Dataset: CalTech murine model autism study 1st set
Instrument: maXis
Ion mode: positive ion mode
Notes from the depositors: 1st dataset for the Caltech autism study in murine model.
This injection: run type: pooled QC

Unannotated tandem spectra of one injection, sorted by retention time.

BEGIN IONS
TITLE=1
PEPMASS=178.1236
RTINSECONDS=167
83.9294 6
112.9462 5
112.9939 8
119.0535 15
121.0549 6
135.0338 10
137.0566 4
147.0414 9
154.9767 7
165.0118 8
178.1239 100
END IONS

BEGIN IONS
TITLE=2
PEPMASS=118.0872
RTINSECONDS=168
115.0579 7
118.0877 100
END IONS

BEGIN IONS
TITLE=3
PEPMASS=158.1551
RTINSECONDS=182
74.9386 5
93.0204 5
97.9687 7
103.0524 5
113.9654 6
115.9667 15
124.0756 5
129.0727 6
131.0826 5
146.0372 7
158.1548 100
END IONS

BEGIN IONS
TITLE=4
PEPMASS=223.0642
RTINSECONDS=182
77.0372 6
113.9551 3
123.1147 3
135.0477 4
159.9673 3
162.9712 3
163.0785 3
164.9870 3
170.0357 3
177.9781 4
178.1216 5
180.9590 3
180.9786 3
182.9857 5
191.0027 5
199.9491 4
200.9717 7
204.1439 3
207.0356 14
209.0162 5
210.0106 6
223.0639 100
END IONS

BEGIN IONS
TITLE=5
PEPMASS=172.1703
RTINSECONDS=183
122.9593 6
127.9841 3
131.9555 5
132.0043 6
149.9416 19
150.9702 5
154.9684 7
156.1007 3
156.9731 5
163.1152 7
172.1717 100
END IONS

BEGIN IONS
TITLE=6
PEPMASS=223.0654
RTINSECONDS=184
109.1008 4
117.0750 8
149.1266 5
156.9792 5
157.0307 4
159.9747 4
163.1147 5
165.0564 5
165.0957 4
170.0038 4
182.9617 6
184.8886 5
193.9884 4
200.9997 4
205.0129 5
205.1980 7
207.0268 8
207.0705 4
207.1517 4
209.0095 12
210.0188 4
223.0643 100
END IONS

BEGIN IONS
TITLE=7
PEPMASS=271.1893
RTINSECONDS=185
117.0734 5
127.1063 6
130.9364 4
134.9800 6
178.9603 5
195.1420 17
197.7826 4
222.9152 5
223.9952 6
239.0024 5
239.8447 4
245.0799 4
246.9628 5
246.9854 6
247.0887 4
251.2076 9
254.9309 6
254.9754 4
255.1628 25
257.1064 5
262.0956 6
271.1906 100
END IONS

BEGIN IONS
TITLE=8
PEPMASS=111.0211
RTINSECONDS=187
78.0002 16
86.9374 9
87.0041 69
88.0060 77
88.0252 15
96.0104 100
97.0129 63
100.0108 12
105.0173 13
106.0011 14
106.0152 15
109.0203 25
END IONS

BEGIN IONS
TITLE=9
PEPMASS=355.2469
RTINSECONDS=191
100.9566 9
125.0342 5
153.9758 18
175.1538 8
177.0106 6
185.8763 7
187.0438 12
219.1158 13
231.1409 9
233.0447 14
235.0071 7
257.0177 8
264.9781 10
272.0844 8
275.1918 10
278.9734 12
282.0863 8
288.9610 11
290.9259 6
350.8873 12
353.1731 62
355.2474 100
END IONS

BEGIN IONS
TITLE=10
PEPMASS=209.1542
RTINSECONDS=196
97.1034 9
105.0328 7
116.9907 7
129.0728 13
131.0766 12
135.0784 7
149.0007 12
149.0590 7
150.0680 9
155.9751 11
159.0853 7
161.1056 7
167.9317 12
193.1207 4
197.1367 7
202.9986 8
209.1564 100
END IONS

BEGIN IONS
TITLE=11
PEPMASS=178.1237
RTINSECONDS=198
98.9768 10
119.0513 18
123.9728 8
135.9212 4
153.9291 8
167.0227 11
171.9449 11
178.1251 100
END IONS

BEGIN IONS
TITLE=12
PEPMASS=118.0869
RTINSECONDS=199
85.9463 5
118.0865 100
END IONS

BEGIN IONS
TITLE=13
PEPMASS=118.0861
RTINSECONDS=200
97.0143 6
118.0875 100
END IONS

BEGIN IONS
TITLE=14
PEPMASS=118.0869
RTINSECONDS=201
76.9317 12
104.0203 11
118.0876 100
END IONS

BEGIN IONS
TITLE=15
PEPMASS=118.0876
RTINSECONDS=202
76.9328 8
85.9456 5
104.0169 7
113.9514 5
118.0868 100
END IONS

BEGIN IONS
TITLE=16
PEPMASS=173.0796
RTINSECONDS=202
90.9026 6
108.9628 6
111.9803 8
131.9272 8
132.9470 8
133.9276 5
140.0262 11
143.9695 10
148.9767 10
149.9395 7
149.9603 11
150.9740 14
154.9672 8
168.9742 8
173.0821 100
END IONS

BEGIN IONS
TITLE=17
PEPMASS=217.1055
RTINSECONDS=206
92.9052 12
133.9285 8
135.9732 8
136.9940 8
140.9759 6
143.9582 11
156.8898 4
169.9538 9
174.9569 7
192.8979 8
193.9977 6
194.9261 5
195.0059 7
217.1051 100
END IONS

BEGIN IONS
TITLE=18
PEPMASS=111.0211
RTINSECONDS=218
78.0002 7
78.9995 9
82.9974 9
87.0058 100
88.0029 30
89.0044 8
90.0097 8
95.9884 8
96.0110 36
97.0106 54
97.0285 7
98.9871 6
99.0153 23
100.0142 37
101.0080 9
105.0201 15
107.0132 11
109.0176 17
END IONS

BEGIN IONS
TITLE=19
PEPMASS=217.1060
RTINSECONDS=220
74.9333 4
117.0720 4
125.9630 5
128.9870 4
130.9708 4
132.9534 4
133.9120 5
133.9643 6
135.9295 11
151.9334 4
153.9341 4
154.9581 4
173.9827 4
174.9530 12
175.9898 6
176.9935 7
183.0166 5
194.9577 4
195.0018 3
200.1166 5
205.0179 6
217.1046 100
END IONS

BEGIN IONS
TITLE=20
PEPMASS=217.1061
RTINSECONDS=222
90.9691 12
142.0794 7
151.9391 12
173.9850 9
174.9069 7
174.9551 17
192.9763 9
194.0024 7
204.0477 10
206.9784 12
210.8962 10
210.9187 11
214.1143 9
215.1113 11
217.1028 100
END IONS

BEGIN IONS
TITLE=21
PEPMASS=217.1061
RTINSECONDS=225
94.9002 6
132.9609 9
133.9312 19
133.9685 7
149.0042 8
150.9702 7
153.9419 6
174.9415 7
174.9606 12
192.9736 7
193.9969 9
198.0000 7
210.9229 8
211.0098 10
217.1037 100
END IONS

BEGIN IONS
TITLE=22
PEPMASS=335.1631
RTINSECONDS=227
89.0605 7
100.0493 9
117.9603 9
129.0948 8
206.9589 6
227.2010 8
260.8356 6
274.0083 5
274.8477 9
280.8764 7
281.9156 6
293.1761 11
298.2385 7
299.2616 8
310.8756 6
312.9246 13
333.1115 15
333.3322 12
335.1617 100
END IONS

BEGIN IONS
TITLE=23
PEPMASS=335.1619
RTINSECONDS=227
151.0954 10
169.0136 7
191.9235 8
194.0408 7
227.0559 11
229.1208 6
231.1698 7
239.0381 5
243.9759 8
265.1239 9
272.8481 7
275.1148 8
281.0922 9
294.9642 6
305.2664 10
310.8765 7
317.8829 8
330.3802 8
333.0325 7
333.1101 8
333.2119 13
335.1624 100
END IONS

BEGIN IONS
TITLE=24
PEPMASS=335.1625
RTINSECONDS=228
137.1003 5
142.9567 4
158.9608 6
166.0940 4
205.8754 7
211.1190 7
215.1447 7
251.0156 8
254.8738 5
275.0183 6
289.9774 5
292.8336 5
306.9462 6
308.8684 5
311.9435 5
312.8532 4
319.2841 10
332.9218 3
333.0153 6
333.2024 6
335.1657 100
END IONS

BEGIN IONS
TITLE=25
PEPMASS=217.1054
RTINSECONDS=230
140.0035 8
152.9417 12
153.9137 13
155.9745 7
173.9152 7
174.9042 10
174.9577 6
175.9603 11
187.0771 10
195.0263 7
210.8810 8
210.9235 4
217.1054 100
END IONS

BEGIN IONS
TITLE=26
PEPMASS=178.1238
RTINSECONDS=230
92.0576 9
119.0486 12
131.0045 4
144.9782 4
149.0107 6
149.0970 5
152.0205 5
159.9508 12
166.0460 18
166.9837 9
178.1236 100
END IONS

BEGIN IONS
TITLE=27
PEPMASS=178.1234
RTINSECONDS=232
97.9923 7
105.0343 8
115.0549 8
116.9761 7
135.9267 11
135.9632 6
136.9330 6
137.0809 6
146.9759 8
147.9853 8
153.0086 7
155.9739 4
162.0942 8
164.0799 10
178.1245 100
END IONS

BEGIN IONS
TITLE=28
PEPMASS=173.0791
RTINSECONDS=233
90.9022 7
122.9739 8
131.9284 18
131.9508 5
137.9623 6
146.9999 6
149.9422 18
151.9498 10
154.9668 9
155.9792 16
160.0094 10
161.0357 6
168.0262 11
169.9577 8
173.0795 100
END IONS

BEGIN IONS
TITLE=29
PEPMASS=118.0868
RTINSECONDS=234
117.0713 9
117.1028 5
117.9611 44
118.0871 100
END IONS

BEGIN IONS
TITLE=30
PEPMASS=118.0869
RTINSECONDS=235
76.9345 8
106.0230 10
116.0195 6
118.0877 100
END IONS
